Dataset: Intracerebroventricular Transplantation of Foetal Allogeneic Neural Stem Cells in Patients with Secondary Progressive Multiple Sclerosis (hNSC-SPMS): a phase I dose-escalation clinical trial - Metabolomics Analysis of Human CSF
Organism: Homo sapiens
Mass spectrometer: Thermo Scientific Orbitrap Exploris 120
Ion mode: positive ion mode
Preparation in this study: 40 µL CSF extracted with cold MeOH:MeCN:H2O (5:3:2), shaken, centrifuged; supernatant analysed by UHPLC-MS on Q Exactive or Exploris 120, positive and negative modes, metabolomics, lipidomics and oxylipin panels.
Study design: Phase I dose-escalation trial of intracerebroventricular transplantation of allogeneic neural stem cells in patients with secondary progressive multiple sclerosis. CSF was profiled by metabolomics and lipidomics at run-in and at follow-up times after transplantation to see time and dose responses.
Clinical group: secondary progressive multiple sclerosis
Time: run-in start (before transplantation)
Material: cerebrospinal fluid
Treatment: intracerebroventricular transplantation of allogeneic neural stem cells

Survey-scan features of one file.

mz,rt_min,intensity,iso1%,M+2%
411.0937,2.41,3.6e7,36,20
226.9515,2.41,6.3e6,4,1
389.1119,2.41,6.1e6,25,17
371.1013,2.41,5.7e6,23,16
297.0825,2.41,3.4e6,4,12
81.0448,2.41,1.6e6,-,-
223.0636,2.41,1.4e6,7,9
362.9264,2.41,1.2e6,6,2
395.2768,2.42,1.1e7,24,3
355.2844,2.42,1.2e6,23,-
421.2327,2.43,1.6e6,19,-
399.2507,2.43,1.2e6,19,-
563.0905,2.43,1.3e6,39,-
637.1092,2.43,1.1e6,47,30
561.1109,2.44,8.3e6,47,28
539.1290,2.44,1.9e6,39,25
521.1184,2.44,1.2e6,41,29
556.1554,2.46,1.1e6,43,29
707.1691,2.47,3.4e8,66,52
702.2142,2.47,1.1e8,-,-
704.2126,2.47,5.3e7,40,14
667.1770,2.47,2.6e7,61,43
445.1202,2.47,9.4e6,28,18
223.0637,2.47,4.9e6,-,-
371.1013,2.47,4.7e6,22,-
730.2455,2.47,3.3e6,-,-
429.0888,2.47,3.0e6,23,23
651.1457,2.47,2.8e6,48,38
685.1873,2.47,1.5e6,-,-
732.2429,2.47,1.3e6,-,-
519.1392,2.47,1.1e6,48,21
299.0617,2.47,8.6e5,-,-
248.0589,2.47,7.8e5,-,-
224.0632,2.47,7.8e5,-,-
463.1308,2.48,1.0e6,35,21
297.0825,2.49,2.3e6,-,-
731.2459,2.49,1.9e6,-,-
703.2148,2.50,6.8e7,-,-
729.1512,2.50,3.1e6,58,40
775.1566,2.50,2.3e6,73,52
355.0699,2.50,2.3e6,-,-
723.1434,2.50,1.0e6,52,-
686.1878,2.50,8.7e5,-,-
728.2295,2.50,2.1e6,-,-
729.2297,2.50,1.9e6,59,20
144.9822,2.53,6.0e6,-,-
411.0939,2.53,1.4e6,-,-
146.9804,2.53,3.0e6,5,-
158.9641,2.53,1.4e6,-,-
90.9768,2.54,2.4e6,-,-
74.0964,2.54,1.3e6,-,-
149.0449,2.58,3.1e6,6,7
485.1126,2.59,5.6e8,43,29
371.1013,2.59,1.6e7,26,14
297.0825,2.59,1.3e7,4,12
489.1062,2.59,9.3e6,19,4
553.1004,2.59,8.9e6,34,21
167.0554,2.59,6.5e6,3,8
507.0948,2.59,3.4e6,36,18
298.0818,2.59,1.9e6,13,10
501.0866,2.59,1.8e6,35,31
299.0618,2.59,1.7e6,-,-
281.0511,2.59,1.2e6,-,-
445.1202,2.59,7.1e7,38,21
463.1309,2.59,6.1e7,35,21
480.1577,2.59,2.8e7,32,20
223.0636,2.59,1.4e7,6,11
190.0714,2.59,2.6e6,7,6
224.0633,2.59,2.1e6,-,-
429.0890,2.59,2.0e6,41,24
449.1133,2.59,1.3e6,10,-
470.0899,2.59,1.3e6,26,13
248.0589,2.59,1.2e6,-,-
467.1243,2.59,9.4e5,25,-
637.1092,2.61,3.0e6,53,35
74.0964,2.61,1.0e6,-,-
702.2140,2.61,9.4e5,55,42
144.9822,2.62,6.2e6,5,-
635.1299,2.63,1.0e7,58,37
630.1746,2.63,1.8e6,53,33
857.1862,2.64,2.1e6,70,58
85.0761,2.64,7.5e5,3,-
659.2878,2.65,3.4e6,38,9
654.3325,2.65,1.3e6,37,5
637.3058,2.65,1.1e6,35,-
633.1507,2.66,4.6e6,54,32
628.1953,2.66,1.5e6,48,30
517.3713,2.66,9.2e5,27,5
595.1373,2.66,9.1e5,50,31
635.1301,2.67,1.3e7,58,41
630.1748,2.67,2.8e6,47,31
473.3451,2.68,1.5e6,26,5
553.2565,2.69,1.8e6,35,7
429.3188,2.69,1.5e6,24,3
763.0840,2.69,7.9e5,54,41
385.2926,2.70,1.2e6,21,2
315.0931,2.70,9.3e5,-,-
114.0735,2.70,8.2e5,4,4
575.1266,2.71,1.8e6,43,26
425.1096,2.72,1.0e6,25,18
429.3187,2.73,9.4e5,22,-
763.0840,2.73,7.8e5,60,46
385.2926,2.74,1.4e6,19,-
341.2663,2.75,1.3e6,17,-
427.3031,2.75,2.8e6,23,3
545.0797,2.79,2.5e6,42,24
845.1133,2.79,7.6e5,73,60
463.1307,2.81,2.5e7,44,24
226.9514,2.81,2.3e7,3,1
90.9768,2.81,9.5e6,1,-
362.9264,2.81,5.2e6,6,2
158.9641,2.81,5.1e6,2,1
430.9139,2.81,4.4e6,7,2
294.9390,2.81,2.8e6,6,1
445.1201,2.81,2.2e6,32,19
498.9015,2.81,2.0e6,8,3
566.8889,2.81,1.2e6,9,3
531.3871,2.81,1.1e6,30,5
216.9227,2.81,9.1e5,2,32
114.0735,2.81,7.7e5,5,2
486.1467,2.81,1.1e6,32,18
487.3608,2.82,2.2e6,26,4
425.2148,2.82,1.4e6,-,-
443.3345,2.83,2.6e6,23,3
707.1695,2.83,1.2e6,61,41
331.2843,2.84,4.5e6,20,2
313.2738,2.84,3.2e6,20,2
773.0740,2.84,1.7e6,64,51
857.1857,2.85,1.6e6,74,57
399.3082,2.87,2.4e6,26,-
167.0553,2.87,1.4e6,-,-
113.0711,2.87,1.3e6,-,-
555.1771,2.87,7.0e7,-,-
371.1013,2.87,6.5e7,23,19
563.1256,2.87,2.2e7,22,3
538.1499,2.87,6.2e6,-,-
627.1195,2.87,6.1e6,48,31
581.1137,2.87,4.0e6,-,-
355.0699,2.87,3.9e6,-,-
582.2078,2.87,3.6e6,42,32
297.0824,2.87,2.0e6,-,-
503.1076,2.87,1.8e6,-,-
540.1466,2.87,1.5e6,28,-
248.0590,2.87,1.2e6,-,-
299.0618,2.87,1.1e6,-,-
281.0522,2.87,9.2e5,-,-
559.1314,2.88,6.9e8,51,36
519.1392,2.88,4.7e7,45,26
149.0449,2.88,2.1e6,-,-
544.1092,2.88,1.3e6,51,-
583.1106,2.88,1.2e6,41,-
167.0554,2.88,2.5e6,-,-
190.0714,2.88,1.6e6,-,-
223.0636,2.88,4.5e6,-,-
582.1147,2.88,1.7e6,-,-
373.1045,2.88,1.4e6,-,-
224.0633,2.88,8.5e5,-,-
554.1765,2.89,1.4e8,-,-
556.1740,2.89,4.2e7,30,9
537.1499,2.89,1.7e7,-,-
539.1462,2.89,4.8e6,-,-
575.1059,2.89,4.2e6,47,42
445.1203,2.89,1.7e6,-,-
355.2820,2.89,1.3e6,-,-
565.1221,2.89,1.1e6,-,-
545.0795,2.89,2.1e6,47,32
463.1308,2.89,1.3e6,-,-
74.0965,2.89,8.7e5,-,-
857.1860,2.90,1.0e6,-,-
113.0711,2.91,1.1e6,7,-
331.2844,2.92,4.5e6,20,2
353.2663,2.92,2.8e6,21,2
313.2738,2.92,2.5e6,18,2
845.1137,2.94,8.0e5,78,56
709.1487,2.94,1.1e7,68,45
554.1763,2.94,5.5e6,45,25
704.1933,2.94,3.9e6,60,44
815.2145,2.95,9.3e5,81,59
850.2516,2.96,1.0e7,80,66
855.2067,2.96,2.2e7,82,69
144.9822,2.97,4.1e6,5,-
74.0964,2.97,1.4e6,4,-
113.0711,2.98,7.5e5,-,-
709.1487,3.00,6.7e6,59,45
704.1934,3.00,1.7e6,60,41
146.9804,3.01,1.8e6,-,-
485.1128,3.02,2.2e6,33,-
113.0711,3.02,8.7e5,-,-
124.0870,3.02,8.4e5,-,-
90.9768,3.02,2.5e6,-,-
457.3502,3.02,8.5e5,26,3
413.3239,3.03,1.0e6,22,2
635.1299,3.06,5.4e6,56,37
703.1173,3.06,3.2e6,58,36
630.1745,3.06,3.0e6,55,33
595.1374,3.06,1.3e6,50,31
657.1118,3.06,8.4e5,47,28
649.1456,3.07,2.0e6,55,36
644.1901,3.07,7.7e5,49,32
499.1283,3.12,1.4e7,45,24
494.1731,3.12,5.8e6,40,22
445.1202,3.12,3.6e6,33,19
477.1465,3.12,1.2e6,29,19
845.1134,3.12,7.8e5,69,51
408.3086,3.13,2.3e6,22,3
226.1802,3.13,1.0e6,15,-
430.9139,3.14,1.4e6,-,-
455.3345,3.14,1.2e6,27,3
425.2148,3.16,1.2e6,-,-
521.2036,3.17,8.5e5,37,16
408.3086,3.19,1.0e6,22,3
619.0984,3.23,5.0e6,53,36
614.1432,3.23,1.2e6,51,33
359.3157,3.26,1.4e6,23,2
341.3051,3.26,7.5e5,25,3
635.1301,3.27,9.1e5,48,33
695.0966,3.27,2.7e6,62,41
690.1413,3.27,1.6e6,60,44
647.1662,3.29,7.1e6,58,38
642.2109,3.29,4.6e6,60,37
619.0988,3.31,1.7e6,52,37
654.2107,3.31,9.9e5,-,-
649.1246,3.31,1.4e6,61,-
223.0637,3.32,1.8e7,6,11
445.1202,3.32,7.8e6,29,21
701.1380,3.32,4.6e6,53,38
355.0700,3.32,3.1e6,27,22
656.2265,3.32,3.0e6,55,39
224.0633,3.32,2.6e6,8,7
577.1269,3.32,1.4e6,47,34
248.0590,3.32,1.0e6,-,-
633.1503,3.33,5.5e8,58,45
628.1955,3.33,1.0e8,56,37
593.1581,3.33,2.0e7,48,30
371.1013,3.33,1.6e7,21,18
611.1687,3.33,4.3e6,53,30
655.1325,3.33,3.9e6,50,-
241.0743,3.33,1.2e6,-,-
389.1120,3.33,1.1e6,33,31
297.0825,3.33,1.1e6,-,-
657.1296,3.34,1.4e6,-,-
617.1196,3.34,8.3e5,22,36
560.1320,3.35,1.1e6,-,-
81.0448,3.36,3.9e6,5,-
124.0871,3.36,1.6e6,-,-
113.0711,3.36,1.2e6,-,-
146.9804,3.36,1.0e6,-,-
780.1911,3.36,9.8e5,74,52
702.2140,3.36,8.4e5,55,29
785.1465,3.37,3.9e6,69,50
381.2976,3.39,1.1e6,20,3
359.3157,3.39,1.1e6,24,3
783.1673,3.41,7.7e6,71,59
778.2121,3.41,2.0e6,64,51
707.1694,3.45,1.2e6,60,47
675.4235,3.48,1.2e6,43,12
762.1808,3.50,9.3e5,67,49
917.1532,3.51,9.5e5,83,69
912.1978,3.51,8.8e5,81,70
852.2308,3.52,1.2e6,77,55
857.1862,3.54,3.1e6,78,66
85.0762,3.56,1.0e6,-,-
785.1467,3.57,1.2e6,65,48
723.1647,3.62,1.6e6,63,42
113.0711,3.62,7.6e5,-,-
158.9641,3.63,1.3e6,-,-
722.1857,3.65,3.9e6,73,31
703.4550,3.65,9.5e5,53,-
716.2298,3.65,2.1e6,69,44
709.1489,3.65,1.6e6,60,40
721.1851,3.66,6.0e6,-,-
90.9768,3.66,2.3e6,1,-
362.9264,3.67,1.6e6,-,-
85.0762,3.70,1.4e6,-,-
113.0711,3.70,1.4e6,4,-
124.0870,3.70,1.3e6,-,-
83.0605,3.70,1.0e6,-,-
785.1475,3.70,3.2e6,67,51
780.1922,3.70,8.9e5,-,-
573.1473,3.73,1.5e7,47,28
568.1919,3.73,5.4e6,44,30
519.1391,3.73,2.0e6,41,28
802.2478,3.74,1.3e6,67,-
781.1879,3.75,1.9e8,73,61
741.1959,3.75,8.1e6,65,48
709.1488,3.75,4.6e6,67,39
849.1756,3.75,1.1e6,51,-
776.2330,3.76,4.8e7,74,59
803.1702,3.76,5.0e6,-,-
785.1479,3.76,2.2e6,67,48
804.1709,3.77,3.4e6,75,34
113.0711,3.77,1.0e6,-,-
804.2648,3.78,3.1e6,72,47
146.9803,3.78,1.9e6,-,-
485.1127,3.78,1.9e6,33,22
559.1316,3.78,3.3e6,45,31
425.2148,3.78,3.1e6,19,4
74.0964,3.78,1.5e6,-,-
608.8772,3.78,1.1e6,-,-
633.1507,3.79,3.0e6,51,34
540.8897,3.79,1.0e6,11,-
216.9227,3.79,7.5e5,-,-
226.9515,3.79,2.4e7,3,1
90.9768,3.79,1.6e7,1,-
430.9139,3.79,7.4e6,8,3
158.9641,3.79,6.3e6,3,-
362.9265,3.79,6.2e6,6,3
498.9015,3.79,4.9e6,-,-
566.8890,3.79,3.5e6,10,3
294.9390,3.79,2.9e6,5,-
634.8765,3.79,2.4e6,9,4
702.8641,3.79,2.3e6,13,5
770.8512,3.79,1.6e6,17,-
838.8389,3.79,1.4e6,14,-
595.2226,3.79,1.0e6,46,24
906.8261,3.79,9.4e5,18,-
472.9022,3.79,7.6e5,-,-
144.9822,3.79,3.3e7,4,50
797.1622,3.79,1.7e7,72,59
247.1666,3.79,5.3e6,9,-
102.1279,3.79,1.5e6,5,-
140.0683,3.79,1.3e6,-,-
123.9645,3.79,8.5e5,-,-
628.1953,3.79,8.4e5,47,29
223.9884,3.80,2.5e6,-,-
304.8944,3.80,2.0e6,-,-
121.9663,3.80,1.3e6,-,-
543.1004,3.80,9.0e5,40,24
372.8818,3.80,8.6e5,-,-
440.8692,3.80,8.3e5,-,-
80.0495,3.80,2.4e6,-,-
115.9639,3.80,7.7e5,-,-
99.5124,3.81,1.5e7,-,-
90.5070,3.81,1.0e7,-,-
94.0452,3.81,7.1e6,-,-
111.5220,3.81,6.8e6,-,-
186.9809,3.81,4.6e6,5,13
207.0175,3.81,4.5e6,8,40
407.0661,3.81,3.6e6,62,-
111.5192,3.81,3.5e6,-,-
132.5313,3.81,2.9e6,-,-
408.0655,3.81,2.5e6,51,-
112.5197,3.81,2.4e6,-,-
82.5371,3.81,2.3e6,-,-
165.9909,3.81,1.7e6,-,-
409.0642,3.81,1.3e6,46,-
140.9958,3.81,1.2e6,-,-
112.5182,3.81,1.1e6,-,-
184.0014,3.81,9.7e5,-,-
100.0114,3.81,9.4e5,-,-
151.0353,3.81,9.0e5,-,-
73.5318,3.81,8.9e5,-,-
185.9833,3.81,7.5e5,-,-
111.0203,3.81,7.2e7,-,-
112.0180,3.81,2.9e7,-,-
131.5336,3.81,7.9e6,-,-
109.5218,3.81,7.7e6,-,-
287.8889,3.81,6.6e6,7,15
100.5101,3.81,5.3e6,-,-
139.9880,3.81,5.1e6,5,38
98.0138,3.81,4.5e6,-,-
89.0084,3.81,4.2e6,-,-
113.0168,3.81,4.0e6,-,-
181.9882,3.81,2.9e6,-,-
90.5260,3.81,2.8e6,-,-
91.5047,3.81,2.7e6,-,-
139.9633,3.81,1.7e6,-,-
115.9642,3.81,1.4e6,-,-
156.9906,3.81,1.3e6,-,-
140.9617,3.81,1.3e6,-,-
167.0128,3.81,1.1e6,-,-
125.9863,3.81,1.1e6,-,-
153.9933,3.81,1.1e6,-,-
112.9669,3.81,9.2e5,-,-
813.1257,3.81,7.9e5,64,54
286.8919,3.81,7.7e5,-,-
326.9201,3.81,7.5e5,-,-
182.9851,3.82,6.0e7,6,19
141.9586,3.82,2.5e7,3,4
102.0340,3.82,7.6e6,-,-
130.5334,3.82,6.8e6,-,-
159.9692,3.82,6.6e6,4,7
328.9155,3.82,4.6e6,9,17
180.9898,3.82,3.6e6,5,-
138.9954,3.82,2.3e6,-,-
81.5206,3.82,2.1e6,-,-
183.9856,3.82,1.5e6,33,-
94.5024,3.82,1.3e6,-,-
305.8994,3.82,1.2e6,-,-
122.5472,3.82,1.2e6,-,-
224.0117,3.82,9.5e5,-,-
285.8935,3.82,8.2e5,-,-
310.1621,3.82,7.5e5,-,-
110.5206,3.82,4.6e6,-,-
77.9988,3.82,3.2e6,-,-
130.5217,3.82,2.6e6,-,-
190.9793,3.82,2.4e6,-,-
115.0157,3.82,2.3e6,-,-
192.9762,3.82,1.3e6,15,61
155.9907,3.82,1.1e6,-,-
